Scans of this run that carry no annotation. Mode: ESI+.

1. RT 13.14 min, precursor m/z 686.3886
238.928 [21]
282.101 [41]
313.022 [21]
618.491 [24]
630.620 [21]
632.505 [42]
639.624 [40]
648.417 [26]
648.635 [40]
649.570 [43]
650.507 [94]
651.563 [60]
666.608 [837]
667.675 [316]
668.605 [999]
669.086 [20]
669.576 [377]

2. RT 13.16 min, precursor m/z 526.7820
270.079 [999]
271.233 [278]
282.084 [294]
284.053 [289]
297.272 [262]
299.954 [50]
300.255 [322]
311.273 [421]
492.709 [175]
508.210 [177]

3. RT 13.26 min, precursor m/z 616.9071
201.053 [30]
229.053 [60]
248.991 [32]
252.085 [32]
264.017 [40]
265.071 [51]
270.147 [51]
279.147 [36]
282.137 [198]
282.933 [32]
283.165 [84]
285.054 [30]
300.147 [366]
301.093 [46]
303.084 [59]
311.835 [39]
318.115 [41]
342.163 [100]
356.193 [163]
360.121 [999]
361.169 [298]
362.338 [45]
373.022 [40]
379.209 [35]
410.428 [50]
447.084 [42]
470.991 [90]
480.303 [31]
481.267 [59]
493.249 [110]
523.428 [73]
548.460 [51]
559.459 [30]
580.334 [88]
598.549 [129]
599.429 [141]

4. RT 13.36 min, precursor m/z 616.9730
202.991 [175]
216.927 [51]
239.927 [71]
265.084 [370]
290.085 [253]
292.958 [59]
299.147 [125]
300.154 [320]
305.036 [178]
309.177 [660]
310.145 [68]
316.928 [210]
318.928 [107]
330.909 [390]
335.053 [279]
337.085 [134]
356.114 [57]
360.167 [999]
361.124 [561]
371.928 [228]
379.209 [329]
417.022 [269]
418.049 [40]
418.243 [88]
430.302 [64]
482.867 [89]
515.271 [188]
533.239 [28]
543.147 [308]
561.271 [79]
575.241 [167]
583.271 [167]
597.458 [87]
598.447 [557]
600.616 [247]
615.402 [767]

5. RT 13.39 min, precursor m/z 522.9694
270.251 [798]
271.270 [197]
272.147 [73]
295.147 [176]
297.263 [38]
298.134 [999]
298.314 [532]
313.147 [286]
338.053 [126]
483.055 [35]

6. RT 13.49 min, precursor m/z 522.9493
270.213 [774]
270.717 [52]
271.146 [72]
298.172 [999]
405.147 [76]
506.084 [105]

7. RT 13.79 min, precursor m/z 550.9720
213.112 [20]
281.929 [80]
282.890 [74]
298.242 [999]
299.370 [310]
300.178 [121]
311.272 [108]
327.397 [34]
339.084 [97]
380.018 [21]
494.303 [139]
508.838 [60]
549.396 [128]

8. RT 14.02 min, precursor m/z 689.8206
269.052 [283]
296.989 [244]
320.116 [498]
377.053 [489]
405.116 [283]
418.926 [254]
455.147 [642]
503.147 [369]
520.959 [556]
523.222 [519]
549.583 [227]
557.239 [193]
590.150 [138]
591.396 [350]
607.393 [999]
612.493 [334]
615.366 [821]
616.459 [534]
659.173 [257]
670.459 [233]
671.429 [250]
672.334 [460]

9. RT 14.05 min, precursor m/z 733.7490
274.302 [999]
278.115 [148]
292.116 [195]
309.045 [766]
310.145 [159]
348.834 [411]
392.897 [490]
418.990 [159]
451.084 [484]
454.177 [113]
463.145 [142]
464.178 [251]
469.083 [119]
470.218 [755]
470.441 [238]
492.116 [153]
519.087 [310]
545.208 [145]
569.148 [209]
578.178 [565]
583.366 [231]
588.491 [604]
601.210 [482]
615.397 [235]
623.274 [243]
637.553 [250]
640.522 [219]
653.366 [375]
655.272 [180]
655.616 [915]
686.585 [681]
697.303 [344]
699.429 [121]
715.440 [902]
716.459 [295]
717.336 [130]

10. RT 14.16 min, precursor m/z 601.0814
253.209 [284]
264.147 [602]
304.868 [221]
319.084 [265]
334.082 [135]
365.147 [999]
373.147 [582]
376.895 [208]
399.042 [25]
433.084 [370]
436.084 [345]
437.335 [219]
483.053 [561]
496.085 [660]
514.365 [632]
539.304 [242]
554.260 [48]
557.052 [143]
557.612 [91]
558.517 [85]
563.523 [86]

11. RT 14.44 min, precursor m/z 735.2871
315.053 [37]
382.929 [94]
385.064 [230]
386.116 [132]
477.114 [41]
479.053 [116]
487.053 [132]
500.866 [67]
501.256 [146]
502.200 [407]
502.292 [78]
503.240 [21]
518.920 [240]
519.122 [317]
519.861 [20]
520.163 [519]
521.240 [57]
534.054 [55]
652.900 [236]
654.321 [999]
654.900 [49]
655.351 [118]
656.218 [66]
656.467 [54]
666.178 [23]
675.678 [57]
677.426 [28]
686.885 [52]
718.116 [99]
733.539 [207]

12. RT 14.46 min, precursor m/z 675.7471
191.053 [433]
291.959 [381]
305.147 [251]
323.708 [163]
352.017 [125]
389.116 [398]
419.052 [198]
511.044 [35]
539.304 [356]
542.197 [46]
543.142 [92]
545.053 [155]
549.360 [69]
585.334 [999]
592.262 [662]
617.210 [282]
617.403 [215]
645.173 [106]
658.392 [112]

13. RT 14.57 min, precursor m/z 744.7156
607.294 [131]
607.477 [22]
608.304 [59]
663.379 [999]
664.011 [77]
664.363 [418]
665.394 [87]

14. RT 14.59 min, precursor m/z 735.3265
519.133 [21]
532.779 [41]
533.206 [47]
652.840 [63]
653.401 [999]
654.289 [558]
655.281 [119]
656.287 [23]
690.324 [71]
691.370 [23]
733.516 [39]

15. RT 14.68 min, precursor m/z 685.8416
283.114 [125]
354.991 [999]
497.085 [554]
504.175 [42]
515.272 [140]
573.085 [783]
598.458 [179]
601.927 [130]
627.303 [408]
670.146 [197]

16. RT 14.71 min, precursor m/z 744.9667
607.348 [141]
608.363 [62]
609.364 [30]
663.407 [999]
664.344 [422]
664.762 [22]
665.363 [93]
735.530 [20]

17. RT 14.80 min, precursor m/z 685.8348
227.021 [276]
259.053 [298]
282.209 [278]
332.052 [119]
373.022 [297]
385.210 [498]
406.146 [151]
420.959 [540]
428.045 [228]
429.366 [518]
433.054 [279]
434.147 [528]
448.961 [652]
451.336 [78]
501.210 [354]
504.158 [37]
515.179 [178]
553.089 [372]
557.465 [70]
605.517 [91]
616.615 [195]
619.084 [948]
630.180 [398]
641.209 [241]
666.553 [323]
667.475 [999]

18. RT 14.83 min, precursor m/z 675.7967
262.897 [403]
278.773 [989]
310.923 [121]
320.960 [804]
323.055 [400]
348.864 [211]
398.021 [192]
410.960 [728]
418.871 [222]
420.046 [868]
480.147 [754]
501.115 [530]
503.053 [787]
517.016 [123]
520.209 [342]
540.993 [999]
541.390 [509]
542.260 [44]
543.177 [233]
545.429 [754]
548.106 [591]
592.553 [160]
593.959 [157]
595.532 [168]
629.428 [665]
634.428 [477]
639.393 [92]
653.368 [624]
659.398 [861]
674.235 [106]

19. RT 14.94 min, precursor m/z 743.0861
607.274 [183]
608.319 [63]
609.340 [46]
661.133 [20]
663.365 [999]
664.020 [26]
664.388 [441]
665.286 [68]
665.491 [35]

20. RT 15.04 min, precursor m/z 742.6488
389.022 [33]
551.208 [20]
552.296 [50]
572.209 [26]
597.241 [25]
607.332 [169]
608.272 [79]
663.337 [999]
664.316 [384]
664.640 [32]
712.647 [26]

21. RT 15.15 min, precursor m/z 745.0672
210.896 [30]
399.179 [52]
461.147 [49]
463.260 [23]
466.178 [23]
475.400 [45]
533.024 [42]
552.179 [34]
559.334 [21]
573.335 [67]
590.491 [67]
599.366 [28]
608.294 [80]
647.366 [29]
661.241 [47]
662.050 [22]
662.936 [30]
663.125 [36]
663.429 [187]
664.367 [999]
664.986 [74]
665.387 [473]
666.054 [24]
666.493 [182]
667.365 [132]
700.647 [49]
705.053 [31]
743.310 [37]

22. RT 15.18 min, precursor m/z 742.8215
388.992 [36]
515.272 [20]
603.584 [27]
607.257 [131]
608.046 [32]
608.333 [65]
660.898 [22]
663.388 [999]
663.769 [60]
664.057 [27]
664.320 [317]
664.491 [107]
665.324 [88]
675.241 [23]
683.647 [32]
723.292 [25]
724.486 [23]
740.616 [22]

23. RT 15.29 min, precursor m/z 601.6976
312.209 [320]
319.053 [262]
319.928 [390]
348.931 [937]
349.108 [999]
525.303 [523]
545.275 [329]
545.435 [49]
546.303 [516]
582.365 [313]
585.333 [115]

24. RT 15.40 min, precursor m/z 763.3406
251.960 [45]
413.130 [215]
413.773 [40]
529.195 [487]
530.244 [421]
531.214 [408]
532.297 [113]
545.209 [61]
546.114 [113]
547.038 [98]
547.278 [76]
547.464 [54]
547.931 [112]
548.186 [193]
548.384 [112]
548.526 [49]
549.212 [75]
561.929 [42]
562.249 [44]
564.174 [51]
589.428 [57]
643.335 [45]
681.038 [75]
681.230 [47]
681.685 [202]
681.950 [43]
682.316 [999]
682.776 [134]
683.296 [194]
684.181 [44]
685.400 [36]
689.679 [35]
743.526 [52]
743.962 [30]
744.390 [35]
746.459 [28]

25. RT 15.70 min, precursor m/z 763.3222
561.288 [99]
562.174 [31]
663.448 [22]
681.403 [999]
682.343 [472]
683.369 [131]

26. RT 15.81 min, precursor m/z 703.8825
202.990 [82]
226.928 [566]
270.112 [43]
309.022 [60]
419.164 [393]
496.366 [390]
524.396 [66]
543.241 [254]
569.248 [999]
569.627 [211]
570.115 [267]
573.354 [31]
574.188 [51]
621.179 [195]
657.552 [105]

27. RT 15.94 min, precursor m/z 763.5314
480.162 [332]
481.084 [152]
482.223 [999]
483.266 [289]
484.302 [45]
484.431 [36]
493.052 [26]
498.117 [183]
500.353 [124]
537.943 [40]
538.095 [43]
561.990 [20]
575.084 [54]
663.153 [46]
663.304 [23]
663.615 [97]
681.430 [122]
682.281 [39]
682.912 [42]
683.301 [57]
685.442 [47]
709.490 [27]
717.490 [44]
737.334 [32]
745.567 [90]
761.567 [225]

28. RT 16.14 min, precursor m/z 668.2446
586.363 [999]
587.336 [925]
588.303 [214]

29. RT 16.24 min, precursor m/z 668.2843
256.866 [60]
412.116 [24]
480.993 [36]
531.335 [85]
586.083 [100]
586.270 [110]
586.466 [227]
587.349 [999]
588.347 [337]
588.869 [43]
589.244 [58]
666.522 [30]

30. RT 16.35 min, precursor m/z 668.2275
226.926 [43]
242.896 [74]
243.991 [124]
255.022 [35]
258.928 [107]
271.990 [118]
409.397 [90]
411.989 [70]
419.147 [148]
462.990 [105]
483.053 [80]
503.209 [122]
527.210 [64]
540.429 [149]
586.149 [284]
586.360 [223]
587.361 [999]
587.810 [76]
588.211 [122]
623.195 [286]
650.521 [58]
651.584 [193]
666.366 [314]

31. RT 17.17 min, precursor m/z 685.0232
282.144 [58]
630.608 [24]
648.607 [99]
649.566 [61]
666.645 [999]
667.605 [506]
668.544 [116]

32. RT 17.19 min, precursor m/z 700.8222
282.169 [38]
646.487 [74]
664.606 [226]
665.618 [105]
681.724 [58]
682.631 [999]
682.971 [25]
683.597 [508]
684.639 [90]

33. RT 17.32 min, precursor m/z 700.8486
282.071 [24]
442.217 [24]
646.463 [22]
646.668 [47]
664.616 [122]
665.607 [80]
681.578 [26]
682.591 [999]
682.878 [31]
683.604 [451]
684.301 [22]
684.630 [90]

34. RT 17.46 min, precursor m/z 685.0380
282.082 [65]
282.272 [27]
408.148 [22]
426.231 [27]
630.563 [31]
648.572 [97]
649.625 [59]
665.647 [21]
666.641 [999]
667.596 [452]
668.022 [28]
668.671 [164]

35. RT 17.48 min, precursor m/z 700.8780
300.182 [28]
424.210 [22]
442.241 [20]
506.240 [21]
647.672 [74]
664.524 [158]
665.594 [90]
672.147 [24]
681.666 [50]
681.979 [38]
682.639 [999]
683.551 [417]
683.829 [82]
684.588 [111]

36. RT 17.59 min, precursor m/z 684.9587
254.116 [63]
282.133 [55]
283.275 [25]
300.022 [42]
630.432 [51]
632.556 [52]
648.273 [43]
648.552 [103]
649.398 [44]
650.712 [23]
666.615 [999]
666.888 [101]
667.671 [395]
667.857 [71]
668.492 [71]

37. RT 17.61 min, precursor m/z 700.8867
264.147 [54]
282.147 [41]
347.178 [41]
490.241 [51]
616.460 [43]
636.520 [64]
646.587 [65]
647.452 [28]
664.557 [128]
664.793 [76]
665.632 [98]
681.618 [54]
682.599 [999]
683.590 [492]
683.862 [48]
684.243 [47]

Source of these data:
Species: Fungi
Mass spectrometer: amaZon X
Preparation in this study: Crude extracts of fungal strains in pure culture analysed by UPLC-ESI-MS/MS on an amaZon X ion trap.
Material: crude extract of pure fungal culture
Setting: root endosphere isolate
Method: UPLC-ESI-MS/MS, amaZon X
Project: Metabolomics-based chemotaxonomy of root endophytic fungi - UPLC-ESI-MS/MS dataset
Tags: Endophytes, Fungi
